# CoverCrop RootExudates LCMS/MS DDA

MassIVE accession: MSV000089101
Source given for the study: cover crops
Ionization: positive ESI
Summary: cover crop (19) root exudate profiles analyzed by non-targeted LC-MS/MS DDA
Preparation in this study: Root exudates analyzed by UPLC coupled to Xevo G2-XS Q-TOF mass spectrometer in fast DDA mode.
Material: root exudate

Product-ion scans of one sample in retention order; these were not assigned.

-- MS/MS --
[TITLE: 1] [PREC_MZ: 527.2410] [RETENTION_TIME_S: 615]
productMz:127.071, abundance:15
productMz:152.038, abundance:13
productMz:176.963, abundance:12
productMz:209.075, abundance:12
productMz:248.159, abundance:25
productMz:253.123, abundance:10
productMz:302.197, abundance:12
productMz:312.119, abundance:13
productMz:365.137, abundance:24
productMz:365.155, abundance:11
productMz:365.175, abundance:12
productMz:367.189, abundance:12
productMz:380.221, abundance:16
productMz:381.227, abundance:18
productMz:426.830, abundance:12
productMz:439.353, abundance:12
productMz:453.512, abundance:14
productMz:486.306, abundance:14
productMz:487.222, abundance:67
productMz:487.240, abundance:100
productMz:502.119, abundance:25
productMz:510.482, abundance:14

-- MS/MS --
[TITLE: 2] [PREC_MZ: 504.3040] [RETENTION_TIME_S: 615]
productMz:104.106, abundance:8
productMz:245.097, abundance:5
productMz:261.114, abundance:7
productMz:307.180, abundance:11
productMz:323.049, abundance:6
productMz:332.057, abundance:6
productMz:347.082, abundance:6
productMz:349.072, abundance:8
productMz:353.077, abundance:13
productMz:381.095, abundance:5
productMz:381.123, abundance:62
productMz:382.124, abundance:13
productMz:383.117, abundance:100
productMz:383.133, abundance:28
productMz:391.285, abundance:5
productMz:424.144, abundance:16
productMz:425.151, abundance:8
productMz:425.227, abundance:6
productMz:434.256, abundance:5
productMz:438.030, abundance:12
productMz:463.160, abundance:6
productMz:481.255, abundance:6

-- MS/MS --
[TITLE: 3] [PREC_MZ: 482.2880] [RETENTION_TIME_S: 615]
productMz:83.093, abundance:45
productMz:147.119, abundance:31
productMz:152.084, abundance:45
productMz:229.171, abundance:52
productMz:241.068, abundance:59
productMz:260.154, abundance:39
productMz:275.182, abundance:45
productMz:284.146, abundance:48
productMz:291.239, abundance:34
productMz:296.158, abundance:33
productMz:302.252, abundance:34
productMz:341.206, abundance:42
productMz:343.190, abundance:67
productMz:348.337, abundance:31
productMz:359.183, abundance:38
productMz:368.160, abundance:33
productMz:368.671, abundance:31
productMz:381.282, abundance:47
productMz:393.289, abundance:39
productMz:397.228, abundance:31
productMz:424.447, abundance:100
productMz:441.309, abundance:73

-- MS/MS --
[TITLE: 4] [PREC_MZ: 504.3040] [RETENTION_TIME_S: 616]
productMz:117.094, abundance:10
productMz:201.979, abundance:29
productMz:205.054, abundance:18
productMz:232.070, abundance:11
productMz:252.137, abundance:13
productMz:265.116, abundance:11
productMz:268.156, abundance:14
productMz:269.083, abundance:10
productMz:325.057, abundance:11
productMz:339.063, abundance:14
productMz:353.088, abundance:16
productMz:381.120, abundance:69
productMz:383.111, abundance:100
productMz:383.137, abundance:52
productMz:401.165, abundance:34
productMz:401.255, abundance:12
productMz:423.099, abundance:23
productMz:424.115, abundance:12
productMz:424.147, abundance:33
productMz:462.996, abundance:13
productMz:463.164, abundance:11
productMz:487.159, abundance:15

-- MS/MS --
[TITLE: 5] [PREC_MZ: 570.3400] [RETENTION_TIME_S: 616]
productMz:136.079, abundance:42
productMz:175.149, abundance:54
productMz:216.928, abundance:39
productMz:265.125, abundance:42
productMz:299.027, abundance:40
productMz:313.202, abundance:49
productMz:327.206, abundance:42
productMz:336.200, abundance:42
productMz:364.733, abundance:40
productMz:371.151, abundance:42
productMz:371.169, abundance:67
productMz:373.964, abundance:100
productMz:405.748, abundance:54
productMz:419.309, abundance:42
productMz:428.800, abundance:61
productMz:437.199, abundance:39
productMz:449.100, abundance:53
productMz:458.165, abundance:54
productMz:488.093, abundance:58
productMz:522.338, abundance:58
productMz:529.314, abundance:40
productMz:533.062, abundance:70

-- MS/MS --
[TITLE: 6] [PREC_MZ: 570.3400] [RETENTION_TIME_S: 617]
productMz:142.073, abundance:100
productMz:184.885, abundance:28
productMz:232.140, abundance:33
productMz:331.338, abundance:47
productMz:339.159, abundance:36
productMz:351.200, abundance:40
productMz:371.152, abundance:61
productMz:371.166, abundance:55
productMz:385.193, abundance:28
productMz:388.139, abundance:50
productMz:389.145, abundance:26
productMz:413.333, abundance:26
productMz:420.866, abundance:37
productMz:422.242, abundance:31
productMz:423.245, abundance:26
productMz:464.293, abundance:38
productMz:468.358, abundance:32
productMz:517.541, abundance:31
productMz:530.263, abundance:33
productMz:530.317, abundance:49
productMz:534.274, abundance:30
productMz:570.336, abundance:92

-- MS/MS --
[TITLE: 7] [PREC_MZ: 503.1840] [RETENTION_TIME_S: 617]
productMz:129.068, abundance:12
productMz:133.083, abundance:17
productMz:149.041, abundance:11
productMz:160.919, abundance:27
productMz:167.934, abundance:36
productMz:253.025, abundance:14
productMz:278.163, abundance:22
productMz:280.956, abundance:12
productMz:282.267, abundance:14
productMz:287.145, abundance:12
productMz:296.907, abundance:12
productMz:304.245, abundance:13
productMz:334.076, abundance:13
productMz:335.793, abundance:12
productMz:354.152, abundance:40
productMz:354.335, abundance:12
productMz:371.971, abundance:19
productMz:379.077, abundance:17
productMz:380.126, abundance:100
productMz:381.124, abundance:71
productMz:415.277, abundance:11
productMz:421.157, abundance:18

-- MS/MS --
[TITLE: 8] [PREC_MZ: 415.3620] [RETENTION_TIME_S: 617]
productMz:86.110, abundance:26
productMz:121.100, abundance:24
productMz:123.942, abundance:28
productMz:147.128, abundance:34
productMz:199.038, abundance:35
productMz:203.081, abundance:40
productMz:248.072, abundance:28
productMz:251.249, abundance:63
productMz:251.265, abundance:100
productMz:255.183, abundance:22
productMz:285.165, abundance:29
productMz:293.146, abundance:29
productMz:333.226, abundance:30
productMz:334.312, abundance:23
productMz:334.328, abundance:27
productMz:334.851, abundance:60
productMz:370.133, abundance:63
productMz:374.173, abundance:66
productMz:375.185, abundance:79
productMz:375.716, abundance:28
productMz:398.409, abundance:68
productMz:415.367, abundance:46

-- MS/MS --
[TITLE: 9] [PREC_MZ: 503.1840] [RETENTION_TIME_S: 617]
productMz:104.079, abundance:21
productMz:116.050, abundance:15
productMz:140.072, abundance:14
productMz:149.026, abundance:20
productMz:202.924, abundance:15
productMz:216.089, abundance:15
productMz:229.877, abundance:14
productMz:254.142, abundance:19
productMz:281.960, abundance:16
productMz:284.264, abundance:16
productMz:330.191, abundance:14
productMz:375.216, abundance:14
productMz:376.111, abundance:17
productMz:379.784, abundance:15
productMz:380.124, abundance:73
productMz:381.115, abundance:58
productMz:381.130, abundance:100
productMz:421.230, abundance:14
productMz:423.219, abundance:18
productMz:423.235, abundance:15
productMz:462.318, abundance:74
productMz:478.719, abundance:45

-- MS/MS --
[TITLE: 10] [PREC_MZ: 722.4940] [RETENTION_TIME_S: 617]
productMz:89.063, abundance:24
productMz:112.116, abundance:21
productMz:117.088, abundance:20
productMz:131.066, abundance:38
productMz:133.086, abundance:100
productMz:157.132, abundance:22
productMz:177.111, abundance:33
productMz:221.138, abundance:71
productMz:253.146, abundance:33
productMz:265.174, abundance:75
productMz:291.234, abundance:48
productMz:332.217, abundance:20
productMz:335.269, abundance:29
productMz:387.842, abundance:26
productMz:390.921, abundance:21
productMz:593.768, abundance:33
productMz:595.015, abundance:22
productMz:620.399, abundance:51
productMz:663.288, abundance:22
productMz:663.412, abundance:25
productMz:705.491, abundance:25
productMz:705.516, abundance:23

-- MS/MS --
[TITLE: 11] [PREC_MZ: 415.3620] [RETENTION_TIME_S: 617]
productMz:98.097, abundance:22
productMz:120.966, abundance:19
productMz:130.077, abundance:23
productMz:137.058, abundance:19
productMz:142.912, abundance:32
productMz:156.177, abundance:19
productMz:171.116, abundance:29
productMz:176.017, abundance:22
productMz:213.133, abundance:29
productMz:214.154, abundance:19
productMz:240.106, abundance:23
productMz:247.080, abundance:21
productMz:251.254, abundance:100
productMz:261.124, abundance:19
productMz:285.161, abundance:19
productMz:288.137, abundance:23
productMz:318.082, abundance:29
productMz:327.208, abundance:25
productMz:333.232, abundance:32
productMz:333.332, abundance:69
productMz:334.326, abundance:20
productMz:394.737, abundance:20

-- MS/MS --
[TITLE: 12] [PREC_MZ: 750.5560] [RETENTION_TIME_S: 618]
productMz:59.050, abundance:1
productMz:180.901, abundance:2
productMz:207.059, abundance:2
productMz:255.153, abundance:2
productMz:298.173, abundance:2
productMz:301.103, abundance:2
productMz:304.025, abundance:2
productMz:371.165, abundance:2
productMz:407.148, abundance:2
productMz:429.140, abundance:3
productMz:492.347, abundance:2
productMz:559.010, abundance:3
productMz:663.739, abundance:3
productMz:667.338, abundance:2
productMz:693.285, abundance:2
productMz:732.348, abundance:3
productMz:736.416, abundance:3
productMz:750.564, abundance:100

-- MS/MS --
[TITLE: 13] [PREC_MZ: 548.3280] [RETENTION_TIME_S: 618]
productMz:87.041, abundance:19
productMz:105.034, abundance:34
productMz:127.118, abundance:47
productMz:175.137, abundance:23
productMz:191.075, abundance:20
productMz:194.120, abundance:23
productMz:207.109, abundance:38
productMz:231.101, abundance:31
productMz:261.074, abundance:22
productMz:330.258, abundance:39
productMz:366.691, abundance:100
productMz:372.181, abundance:20
productMz:401.272, abundance:23
productMz:401.296, abundance:37
productMz:426.950, abundance:20
productMz:458.066, abundance:20
productMz:467.162, abundance:38
productMz:467.208, abundance:23
productMz:467.251, abundance:34
productMz:481.214, abundance:41
productMz:488.341, abundance:20
productMz:513.394, abundance:28

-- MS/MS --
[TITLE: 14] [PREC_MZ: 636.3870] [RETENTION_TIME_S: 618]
productMz:103.077, abundance:16
productMz:117.090, abundance:17
productMz:153.128, abundance:15
productMz:183.100, abundance:17
productMz:199.097, abundance:14
productMz:241.144, abundance:22
productMz:305.857, abundance:21
productMz:328.153, abundance:14
productMz:371.170, abundance:37
productMz:387.144, abundance:19
productMz:403.167, abundance:14
productMz:405.161, abundance:14
productMz:470.210, abundance:16
productMz:496.241, abundance:14
productMz:506.057, abundance:14
productMz:511.095, abundance:14
productMz:524.069, abundance:14
productMz:524.809, abundance:16
productMz:596.220, abundance:15
productMz:596.364, abundance:27
productMz:619.277, abundance:15
productMz:636.382, abundance:100

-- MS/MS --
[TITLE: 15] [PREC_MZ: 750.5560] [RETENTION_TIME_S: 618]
productMz:89.063, abundance:38
productMz:221.135, abundance:39
productMz:231.075, abundance:29
productMz:233.099, abundance:29
productMz:283.144, abundance:29
productMz:341.117, abundance:28
productMz:351.161, abundance:34
productMz:371.156, abundance:66
productMz:426.877, abundance:100
productMz:489.096, abundance:68
productMz:491.313, abundance:28
productMz:501.303, abundance:39
productMz:513.075, abundance:30
productMz:576.334, abundance:37
productMz:577.284, abundance:33
productMz:594.307, abundance:36
productMz:605.398, abundance:32
productMz:623.750, abundance:43
productMz:669.280, abundance:37
productMz:684.460, abundance:33
productMz:700.713, abundance:29
productMz:742.881, abundance:33

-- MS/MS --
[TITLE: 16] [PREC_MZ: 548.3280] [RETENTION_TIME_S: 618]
productMz:89.065, abundance:66
productMz:107.097, abundance:70
productMz:119.957, abundance:45
productMz:166.084, abundance:53
productMz:217.084, abundance:62
productMz:268.856, abundance:72
productMz:275.193, abundance:43
productMz:330.194, abundance:43
productMz:361.207, abundance:43
productMz:371.168, abundance:45
productMz:377.174, abundance:43
productMz:385.238, abundance:53
productMz:395.185, abundance:45
productMz:406.856, abundance:55
productMz:426.146, abundance:100
productMz:481.209, abundance:47
productMz:481.230, abundance:66
productMz:488.234, abundance:89
productMz:490.166, abundance:57
productMz:507.169, abundance:62
productMz:530.303, abundance:60
productMz:548.323, abundance:96

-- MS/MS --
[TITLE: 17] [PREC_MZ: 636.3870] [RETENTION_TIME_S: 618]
productMz:229.041, abundance:42
productMz:229.098, abundance:42
productMz:232.131, abundance:33
productMz:243.108, abundance:33
productMz:254.188, abundance:80
productMz:265.112, abundance:33
productMz:268.125, abundance:35
productMz:301.080, abundance:37
productMz:303.081, abundance:38
productMz:323.234, abundance:33
productMz:367.158, abundance:85
productMz:390.077, abundance:33
productMz:434.326, abundance:42
productMz:469.178, abundance:42
productMz:488.233, abundance:100
productMz:489.512, abundance:33
productMz:491.665, abundance:35
productMz:531.982, abundance:33
productMz:536.379, abundance:50
productMz:543.316, abundance:33
productMz:556.224, abundance:43
productMz:600.428, abundance:38

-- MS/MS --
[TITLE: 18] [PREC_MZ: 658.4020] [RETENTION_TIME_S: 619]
productMz:151.055, abundance:37
productMz:175.106, abundance:55
productMz:191.133, abundance:46
productMz:201.013, abundance:27
productMz:223.113, abundance:28
productMz:257.265, abundance:63
productMz:332.007, abundance:37
productMz:371.176, abundance:100
productMz:387.136, abundance:27
productMz:406.930, abundance:32
productMz:422.249, abundance:31
productMz:517.310, abundance:28
productMz:517.342, abundance:28
productMz:519.254, abundance:28
productMz:532.841, abundance:27
productMz:540.416, abundance:31
productMz:576.950, abundance:37
productMz:591.390, abundance:41
productMz:601.255, abundance:31
productMz:618.283, abundance:37
productMz:627.174, abundance:35
productMz:641.247, abundance:30

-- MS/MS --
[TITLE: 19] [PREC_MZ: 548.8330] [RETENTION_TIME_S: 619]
productMz:87.049, abundance:47
productMz:93.073, abundance:51
productMz:166.090, abundance:47
productMz:183.055, abundance:40
productMz:195.133, abundance:45
productMz:291.225, abundance:49
productMz:311.119, abundance:51
productMz:362.088, abundance:40
productMz:366.240, abundance:40
productMz:366.319, abundance:60
productMz:376.323, abundance:47
productMz:403.307, abundance:79
productMz:426.131, abundance:100
productMz:427.148, abundance:40
productMz:434.123, abundance:42
productMz:449.216, abundance:47
productMz:451.217, abundance:43
productMz:472.174, abundance:79
productMz:475.232, abundance:79
productMz:508.339, abundance:42
productMz:530.290, abundance:43
productMz:532.272, abundance:57

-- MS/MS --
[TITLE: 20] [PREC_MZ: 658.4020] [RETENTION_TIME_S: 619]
productMz:147.084, abundance:5
productMz:193.133, abundance:7
productMz:194.124, abundance:14
productMz:225.112, abundance:11
productMz:281.255, abundance:14
productMz:290.824, abundance:5
productMz:313.282, abundance:11
productMz:342.903, abundance:10
productMz:371.173, abundance:13
productMz:373.071, abundance:7
productMz:436.783, abundance:12
productMz:455.115, abundance:5
productMz:483.714, abundance:6
productMz:517.341, abundance:17
productMz:519.361, abundance:15
productMz:532.263, abundance:6
productMz:540.298, abundance:5
productMz:562.374, abundance:6
productMz:594.487, abundance:6
productMz:597.391, abundance:5
productMz:619.885, abundance:8
productMz:658.407, abundance:100

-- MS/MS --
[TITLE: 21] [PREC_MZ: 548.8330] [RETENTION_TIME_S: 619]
productMz:90.073, abundance:29
productMz:139.048, abundance:21
productMz:166.026, abundance:18
productMz:168.084, abundance:54
productMz:217.049, abundance:19
productMz:240.133, abundance:30
productMz:277.098, abundance:18
productMz:318.119, abundance:24
productMz:335.186, abundance:18
productMz:365.303, abundance:38
productMz:369.193, abundance:20
productMz:375.287, abundance:24
productMz:386.135, abundance:18
productMz:401.263, abundance:19
productMz:404.336, abundance:19
productMz:411.236, abundance:29
productMz:414.274, abundance:24
productMz:425.957, abundance:26
productMz:481.207, abundance:55
productMz:503.070, abundance:21
productMz:508.210, abundance:19
productMz:548.839, abundance:100

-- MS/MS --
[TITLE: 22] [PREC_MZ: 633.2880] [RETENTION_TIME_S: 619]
productMz:89.059, abundance:49
productMz:109.104, abundance:57
productMz:117.081, abundance:100
productMz:186.114, abundance:39
productMz:208.131, abundance:90
productMz:227.084, abundance:41
productMz:265.157, abundance:76
productMz:266.206, abundance:41
productMz:325.161, abundance:41
productMz:437.235, abundance:78
productMz:456.937, abundance:41
productMz:477.021, abundance:53
productMz:508.675, abundance:73
productMz:510.946, abundance:55
productMz:535.278, abundance:90
productMz:549.197, abundance:39
productMz:551.998, abundance:41
productMz:560.377, abundance:43
productMz:577.476, abundance:43
productMz:615.346, abundance:43
productMz:616.360, abundance:55
productMz:617.900, abundance:47

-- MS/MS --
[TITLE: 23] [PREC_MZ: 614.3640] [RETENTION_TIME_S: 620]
productMz:107.972, abundance:37
productMz:133.085, abundance:22
productMz:133.093, abundance:50
productMz:177.113, abundance:25
productMz:216.124, abundance:23
productMz:218.208, abundance:51
productMz:242.934, abundance:68
productMz:279.160, abundance:28
productMz:283.255, abundance:25
productMz:364.875, abundance:24
productMz:371.167, abundance:33
productMz:372.167, abundance:23
productMz:437.188, abundance:24
productMz:507.092, abundance:24
productMz:515.143, abundance:22
productMz:532.256, abundance:25
productMz:533.236, abundance:23
productMz:556.897, abundance:59
productMz:564.795, abundance:25
productMz:571.281, abundance:22
productMz:600.235, abundance:20
productMz:614.363, abundance:100

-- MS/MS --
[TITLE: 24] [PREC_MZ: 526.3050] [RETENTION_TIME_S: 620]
productMz:155.134, abundance:22
productMz:158.909, abundance:11
productMz:173.145, abundance:18
productMz:179.042, abundance:10
productMz:220.097, abundance:16
productMz:249.094, abundance:9
productMz:269.143, abundance:20
productMz:269.152, abundance:26
productMz:281.248, abundance:9
productMz:372.169, abundance:11
productMz:397.355, abundance:13
productMz:397.794, abundance:11
productMz:397.825, abundance:9
productMz:429.218, abundance:12
productMz:445.195, abundance:9
productMz:476.414, abundance:9
productMz:485.286, abundance:9
productMz:486.069, abundance:21
productMz:486.226, abundance:9
productMz:486.292, abundance:16
productMz:487.235, abundance:100
productMz:508.264, abundance:9

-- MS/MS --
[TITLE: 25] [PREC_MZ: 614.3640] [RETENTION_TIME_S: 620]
productMz:87.051, abundance:24
productMz:163.117, abundance:34
productMz:251.207, abundance:29
productMz:301.083, abundance:48
productMz:335.195, abundance:32
productMz:337.225, abundance:40
productMz:337.247, abundance:40
productMz:367.247, abundance:57
productMz:371.171, abundance:29
productMz:415.175, abundance:30
productMz:415.253, abundance:30
productMz:417.339, abundance:34
productMz:431.128, abundance:100
productMz:438.780, abundance:37
productMz:448.268, abundance:29
productMz:453.486, abundance:34
productMz:504.990, abundance:37
productMz:510.258, abundance:30
productMz:533.371, abundance:27
productMz:551.276, abundance:68
productMz:575.024, abundance:28
productMz:579.346, abundance:29

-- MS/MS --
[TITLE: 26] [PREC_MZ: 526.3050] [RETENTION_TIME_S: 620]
productMz:89.063, abundance:45
productMz:112.110, abundance:20
productMz:179.101, abundance:22
productMz:237.104, abundance:21
productMz:238.115, abundance:24
productMz:247.204, abundance:23
productMz:249.147, abundance:20
productMz:269.146, abundance:22
productMz:288.254, abundance:20
productMz:326.121, abundance:26
productMz:343.276, abundance:28
productMz:371.166, abundance:24
productMz:392.295, abundance:34
productMz:398.237, abundance:50
productMz:404.226, abundance:33
productMz:416.348, abundance:30
productMz:418.828, abundance:27
productMz:465.252, abundance:24
productMz:480.278, abundance:26
productMz:487.216, abundance:100
productMz:495.867, abundance:24
productMz:509.304, abundance:26

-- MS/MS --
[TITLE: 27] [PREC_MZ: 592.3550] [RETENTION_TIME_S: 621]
productMz:99.049, abundance:79
productMz:142.935, abundance:63
productMz:152.058, abundance:44
productMz:268.123, abundance:51
productMz:281.851, abundance:51
productMz:292.230, abundance:49
productMz:325.124, abundance:58
productMz:331.163, abundance:74
productMz:332.153, abundance:63
productMz:340.113, abundance:44
productMz:353.197, abundance:44
productMz:364.196, abundance:70
productMz:377.345, abundance:49
productMz:384.718, abundance:56
productMz:428.240, abundance:44
productMz:428.969, abundance:100
productMz:448.171, abundance:44
productMz:467.723, abundance:49
productMz:479.741, abundance:65
productMz:495.247, abundance:60
productMz:533.293, abundance:70
productMz:556.315, abundance:47

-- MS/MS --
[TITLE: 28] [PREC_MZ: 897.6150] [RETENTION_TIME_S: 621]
productMz:291.269, abundance:4
productMz:297.166, abundance:5
productMz:310.140, abundance:5
productMz:503.207, abundance:5
productMz:562.182, abundance:4
productMz:583.296, abundance:21
productMz:587.998, abundance:4
productMz:589.269, abundance:4
productMz:594.826, abundance:5
productMz:629.105, abundance:4
productMz:646.255, abundance:6
productMz:697.008, abundance:6
productMz:711.138, abundance:4
productMz:726.756, abundance:8
productMz:803.137, abundance:6
productMz:810.594, abundance:4
productMz:814.935, abundance:5
productMz:815.951, abundance:6
productMz:815.973, abundance:4
productMz:888.965, abundance:5
productMz:891.350, abundance:4
productMz:897.606, abundance:100

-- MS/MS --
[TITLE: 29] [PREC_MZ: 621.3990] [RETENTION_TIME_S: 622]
productMz:138.042, abundance:54
productMz:163.153, abundance:73
productMz:285.215, abundance:54
productMz:303.145, abundance:54
productMz:318.033, abundance:57
productMz:323.313, abundance:59
productMz:352.889, abundance:51
productMz:376.926, abundance:100
productMz:399.780, abundance:62
productMz:449.095, abundance:59
productMz:463.218, abundance:57
productMz:490.419, abundance:65
productMz:495.115, abundance:49
productMz:496.454, abundance:54
productMz:539.985, abundance:54
productMz:541.364, abundance:54
productMz:566.229, abundance:62
productMz:575.193, abundance:54
productMz:581.286, abundance:54
productMz:586.233, abundance:57
productMz:587.317, abundance:51
productMz:603.241, abundance:65

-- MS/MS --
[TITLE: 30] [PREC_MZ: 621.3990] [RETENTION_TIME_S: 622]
productMz:113.088, abundance:4
productMz:139.108, abundance:5
productMz:300.971, abundance:4
productMz:316.086, abundance:6
productMz:346.870, abundance:4
productMz:349.120, abundance:7
productMz:395.176, abundance:4
productMz:400.945, abundance:5
productMz:403.184, abundance:6
productMz:464.411, abundance:8
productMz:475.238, abundance:4
productMz:495.264, abundance:12
productMz:499.751, abundance:6
productMz:529.127, abundance:5
productMz:538.953, abundance:4
productMz:559.093, abundance:6
productMz:563.281, abundance:7
productMz:579.199, abundance:4
productMz:580.262, abundance:8
productMz:599.337, abundance:7
productMz:604.906, abundance:5
productMz:621.395, abundance:100
